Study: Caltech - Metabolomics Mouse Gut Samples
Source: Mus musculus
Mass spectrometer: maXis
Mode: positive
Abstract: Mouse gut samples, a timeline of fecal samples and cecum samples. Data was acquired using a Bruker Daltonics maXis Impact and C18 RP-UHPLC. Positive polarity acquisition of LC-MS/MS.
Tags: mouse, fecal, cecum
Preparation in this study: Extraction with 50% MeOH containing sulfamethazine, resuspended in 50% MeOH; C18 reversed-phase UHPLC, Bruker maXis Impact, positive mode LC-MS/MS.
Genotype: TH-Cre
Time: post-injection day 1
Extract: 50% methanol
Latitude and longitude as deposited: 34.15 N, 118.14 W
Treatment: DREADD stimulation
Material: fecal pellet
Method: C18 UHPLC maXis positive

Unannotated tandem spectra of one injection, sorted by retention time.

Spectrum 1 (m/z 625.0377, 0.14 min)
peak(393.9725, 0.030)
peak(455.9890, 0.027)
peak(475.9947, 0.023)
peak(477.9913, 0.045)
peak(540.0071, 0.120)
peak(558.0159, 0.043)
peak(622.0284, 1.000)
peak(623.0310, 0.186)

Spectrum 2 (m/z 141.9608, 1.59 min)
peak(97.9704, 0.174)
peak(125.9887, 0.542)
peak(129.0565, 0.238)
peak(132.0042, 0.382)
peak(140.0698, 0.510)
peak(141.9604, 1.000)

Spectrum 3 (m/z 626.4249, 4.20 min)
peak(298.2117, 0.025)
peak(456.9931, 0.034)
peak(476.9998, 0.027)
peak(477.9992, 0.040)
peak(478.9861, 0.035)
peak(479.9956, 0.023)
peak(540.0125, 0.031)
peak(541.0076, 0.114)
peak(559.0246, 0.025)
peak(622.0316, 0.038)
peak(623.0312, 1.000)
peak(624.0314, 0.286)
peak(626.4161, 0.038)

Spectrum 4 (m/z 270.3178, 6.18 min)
peak(102.1292, 0.023)
peak(184.2142, 0.021)
peak(186.2237, 0.252)
peak(187.2266, 0.054)
peak(270.3175, 1.000)

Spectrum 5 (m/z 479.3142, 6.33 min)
peak(479.3130, 1.000)

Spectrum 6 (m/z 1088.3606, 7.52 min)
peak(467.3520, 0.705)
peak(468.3572, 0.248)
peak(469.3604, 0.043)
peak(643.9153, 0.059)
peak(644.0100, 1.000)
peak(645.0173, 0.119)

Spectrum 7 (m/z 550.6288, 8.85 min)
peak(550.6302, 1.000)

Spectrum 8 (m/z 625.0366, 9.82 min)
peak(455.9892, 0.023)
peak(475.9953, 0.024)
peak(477.9910, 0.044)
peak(540.0076, 0.111)
peak(558.0183, 0.038)
peak(622.0286, 1.000)
peak(623.0319, 0.186)

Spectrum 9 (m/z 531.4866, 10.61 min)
peak(123.0436, 0.034)
peak(318.7958, 0.039)
peak(363.1694, 0.105)
peak(381.8071, 0.050)
peak(406.7917, 0.049)
peak(426.7946, 0.047)
peak(531.4860, 1.000)

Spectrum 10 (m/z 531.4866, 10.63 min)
peak(307.1117, 0.060)
peak(363.1735, 0.122)
peak(363.7854, 0.044)
peak(419.2336, 0.059)
peak(451.7846, 0.055)
peak(529.3813, 0.047)
peak(531.4855, 1.000)

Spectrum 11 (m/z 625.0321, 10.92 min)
peak(393.9717, 0.022)
peak(475.9944, 0.028)
peak(477.9904, 0.042)
peak(540.0064, 0.116)
peak(558.0162, 0.037)
peak(622.0285, 1.000)
peak(623.0316, 0.203)

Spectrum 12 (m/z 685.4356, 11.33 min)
peak(158.9689, 0.010)
peak(226.9474, 0.010)
peak(685.4348, 1.000)

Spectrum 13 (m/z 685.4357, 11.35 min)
peak(560.5184, 0.005)
peak(685.4355, 1.000)

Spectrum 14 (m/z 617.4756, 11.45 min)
peak(393.9736, 0.436)
peak(413.9801, 0.229)
peak(415.9807, 0.165)
peak(455.9947, 0.272)
peak(476.0042, 0.130)
peak(477.9867, 0.466)
peak(540.0069, 0.829)
peak(558.0175, 0.268)
peak(559.5138, 1.000)
peak(560.5204, 0.316)
peak(561.5250, 0.186)
peak(615.5682, 0.154)

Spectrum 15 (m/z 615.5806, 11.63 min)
peak(158.9660, 0.041)
peak(615.5800, 1.000)

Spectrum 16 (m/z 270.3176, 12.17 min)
peak(186.2237, 0.411)
peak(187.2251, 0.045)
peak(254.2478, 0.074)
peak(256.2682, 0.115)
peak(270.3157, 1.000)
